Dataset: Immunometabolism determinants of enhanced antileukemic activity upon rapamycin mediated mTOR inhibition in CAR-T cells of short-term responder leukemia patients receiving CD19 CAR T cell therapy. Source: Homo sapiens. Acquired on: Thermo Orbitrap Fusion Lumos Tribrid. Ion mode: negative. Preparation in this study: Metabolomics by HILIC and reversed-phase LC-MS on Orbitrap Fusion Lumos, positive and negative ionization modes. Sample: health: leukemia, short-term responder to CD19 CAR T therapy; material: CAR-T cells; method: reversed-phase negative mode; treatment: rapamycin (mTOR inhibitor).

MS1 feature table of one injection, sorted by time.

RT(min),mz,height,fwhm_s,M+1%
14.58,697.0471,1.8e5,8,-
14.58,701.0236,1.6e5,5,-
14.58,253.0103,1.5e5,4,-
14.59,165.0409,6.9e5,4,-
14.59,637.0105,2.1e5,10,-
14.59,627.0281,1.8e5,11,-
14.59,282.9812,1.8e5,17,-
14.59,743.0333,1.8e5,6,-
14.59,403.1976,1.5e5,7,-
14.60,589.0114,1.7e5,8,-
14.60,395.0330,1.6e5,11,-
14.61,391.0203,1.9e5,15,-
14.62,516.9926,1.8e5,14,-
14.62,242.1763,1.6e5,3,-
14.62,221.0040,1.5e5,11,-
14.63,478.2940,5.7e5,5,-
14.63,369.3010,2.1e5,10,-
14.63,575.0530,2.0e5,11,-
14.63,639.0282,1.9e5,11,-
14.63,853.5789,1.8e5,9,-
14.63,375.0261,1.7e5,23,-
14.63,541.0503,1.6e5,9,-
14.64,528.3096,6.9e5,5,29
14.66,299.1501,1.7e5,7,-
14.66,441.0365,1.5e5,8,-
14.66,269.2121,1.5e5,6,-
14.67,299.2593,4.6e5,8,-
14.67,102.9336,1.7e5,30,-
14.68,118.9268,3.1e5,6,-
14.68,130.9925,1.7e5,26,-
14.69,367.2853,5.6e5,6,-
14.69,173.0819,1.6e5,13,-
14.69,421.0298,1.5e5,9,-
14.69,374.0138,1.4e5,4,-
14.69,113.9890,1.3e5,4,-
14.69,257.1394,1.3e5,3,-
14.70,725.0421,1.8e5,12,-
14.70,285.0164,1.5e5,9,-
14.72,285.1260,2.9e5,21,-
14.72,355.2854,2.8e5,19,-
14.72,311.2230,2.3e5,8,-
14.72,155.0714,1.6e5,8,-
14.73,635.0158,1.9e5,5,-
14.73,523.0400,1.9e5,11,-
14.73,605.0046,1.6e5,8,-
14.74,852.5747,3.3e5,86,-
14.74,297.2436,3.2e5,18,-
14.74,315.2543,1.8e5,5,-
14.74,603.0087,1.7e5,6,-
14.74,669.0173,1.7e5,5,-
14.74,243.0059,1.5e5,11,-
14.74,484.9863,1.4e5,3,-
14.75,118.9267,3.4e5,4,-
14.77,313.2387,4.3e5,6,-
14.77,391.1974,1.9e5,39,-
14.77,373.1453,1.7e5,3,-
14.78,750.5405,3.0e5,69,-
14.79,599.0142,2.0e5,11,-
14.79,271.1186,1.9e5,34,-
14.79,571.0406,1.9e5,12,-
14.79,853.5788,1.8e5,16,-
14.79,521.0435,1.8e5,6,-
14.79,697.0473,1.7e5,7,-
14.79,540.9922,1.6e5,3,-
14.79,536.9986,1.5e5,6,-
14.80,403.1976,1.5e5,7,-
14.80,229.1082,1.5e5,6,-
14.81,575.0530,1.8e5,2,-
14.81,528.9922,1.7e5,6,-
14.81,571.0016,1.6e5,10,-
14.82,315.1451,1.7e5,15,-
14.83,609.0173,2.1e5,21,-
14.83,306.9825,1.7e5,7,-
14.83,470.9891,1.6e5,13,-
14.83,395.0331,1.4e5,3,-
14.84,711.0270,2.7e5,25,-
14.84,605.0049,2.1e5,8,-
14.84,277.0096,1.9e5,16,-
14.84,257.1759,1.9e5,4,-
14.84,186.9988,1.7e5,11,-
14.84,625.0501,1.6e5,5,-
14.85,637.0113,1.9e5,14,-
14.85,768.5515,1.5e5,9,-
14.85,593.0052,1.4e5,4,-
14.86,482.9897,1.5e5,4,-
14.86,118.9267,3.6e5,7,-
14.86,749.5320,2.4e5,36,-
14.86,260.9162,1.5e5,7,-
14.87,425.3277,4.6e5,9,-
14.87,329.1607,2.0e5,4,-
14.87,538.9959,1.9e5,11,-
14.88,381.3011,1.8e5,3,-
14.88,531.0465,1.7e5,7,-
14.88,581.0442,1.6e5,6,-
14.88,127.0012,1.3e5,4,-
14.89,243.0060,1.8e5,9,-
14.89,113.9262,1.6e5,4,-
14.89,299.1500,1.5e5,13,-
14.90,257.1031,2.0e5,23,-
14.90,701.0238,1.4e5,4,-
14.91,627.0280,2.1e5,7,-
14.92,609.0178,2.0e5,8,-
14.92,187.0976,1.8e5,56,-
14.92,639.0283,1.7e5,4,-
14.92,402.9840,1.7e5,12,-
14.92,575.0345,1.7e5,7,-
14.92,113.9889,1.6e5,10,-
14.93,541.0504,1.8e5,4,-
14.93,669.0176,1.8e5,8,-
14.93,725.0418,1.7e5,5,-
14.94,239.0597,3.6e5,9,-
14.94,297.0474,2.1e5,3,-
14.95,421.0300,1.7e5,8,-
14.95,155.0714,1.7e5,16,-
14.95,518.9893,1.5e5,6,-
14.95,257.1395,1.4e5,6,-
14.96,827.5637,6.0e5,73,-
14.96,118.9267,3.2e5,9,-
14.96,515.0334,1.8e5,19,-
14.96,506.9893,1.6e5,7,-
14.97,711.0273,1.9e5,8,-
14.97,589.0117,1.8e5,6,-
14.97,233.0042,1.8e5,14,-
14.97,575.0530,1.4e5,6,-
14.98,573.0374,1.7e5,9,-
14.98,383.2802,1.5e5,6,-
14.98,748.5284,5.3e5,41,-
14.98,767.5425,3.0e5,51,-
14.98,345.1556,2.0e5,44,-
14.98,451.3432,1.9e5,3,-
14.98,340.2032,1.7e5,8,-
14.98,313.2387,1.6e5,6,-
14.99,151.0708,1.7e5,11,-
14.99,341.2698,1.7e5,3,-
15.00,397.3324,4.5e5,7,-
15.00,465.0546,1.8e5,11,-
15.01,388.9861,1.9e5,18,-
15.01,330.9824,1.9e5,3,-
15.01,523.0400,1.8e5,15,-
15.01,187.0612,1.7e5,8,-
15.01,707.0513,1.5e5,7,-
15.01,495.0459,1.5e5,3,-
15.02,550.9953,1.8e5,32,-
15.04,743.0327,2.1e5,15,-
15.04,241.1082,2.0e5,33,-
15.04,269.2121,1.8e5,3,-
15.05,413.3276,5.1e5,7,-
15.05,367.1977,3.2e5,43,-
15.05,609.0385,1.6e5,4,-
15.05,427.0400,1.6e5,5,-
15.06,766.5392,6.3e5,49,-
15.06,257.1395,1.6e5,7,-
15.06,593.0244,1.5e5,6,-
15.07,410.9899,2.0e5,43,-
15.07,697.0476,1.8e5,4,-
15.08,495.4420,4.7e5,13,-
15.08,395.3166,3.3e5,10,-
15.08,423.0274,1.5e5,6,-
15.09,551.0145,1.7e5,6,-
15.09,441.0366,1.6e5,5,-
15.11,609.0181,2.1e5,4,-
15.11,328.9860,1.7e5,10,-
15.11,503.0341,1.7e5,9,-
15.12,271.2277,6.4e5,5,-
15.12,294.1826,4.8e5,60,-
15.12,627.0286,2.2e5,15,-
15.12,391.0203,2.1e5,12,-
15.12,516.9927,1.9e5,19,-
15.12,637.0111,1.8e5,8,-
15.12,241.1082,1.8e5,10,-
15.12,768.5515,1.5e5,2,-
15.14,383.3167,4.7e5,6,-
15.15,725.0410,1.7e5,7,-
15.16,243.1602,2.1e5,92,-
15.16,521.0434,2.1e5,7,-
15.16,297.0169,1.6e5,5,-
15.16,317.0232,1.5e5,3,-
15.17,774.5438,1.9e5,17,-
15.18,540.9924,2.2e5,11,-
15.18,257.1031,2.0e5,18,-
15.18,575.0530,1.9e5,5,-
15.18,313.0787,1.9e5,5,-
15.18,164.9968,1.9e5,11,-
15.18,701.0238,1.7e5,5,-
15.18,148.9188,1.7e5,3,-
15.19,149.0096,3.2e5,8,-
15.19,118.9267,2.9e5,6,-
15.19,560.9986,2.0e5,7,-
15.20,729.1782,4.1e5,7,-
15.20,730.1789,3.2e5,5,63
15.20,675.0458,2.6e5,39,-
15.20,597.0554,2.3e5,44,-
15.20,613.0309,2.1e5,3,-
15.20,470.9892,1.9e5,16,-
15.22,423.0273,1.9e5,10,-
15.22,269.0217,1.7e5,6,-
15.24,402.9841,1.6e5,4,-
15.25,625.0499,1.8e5,20,-
15.26,609.0176,2.4e5,16,-
15.27,355.2855,2.2e5,3,-
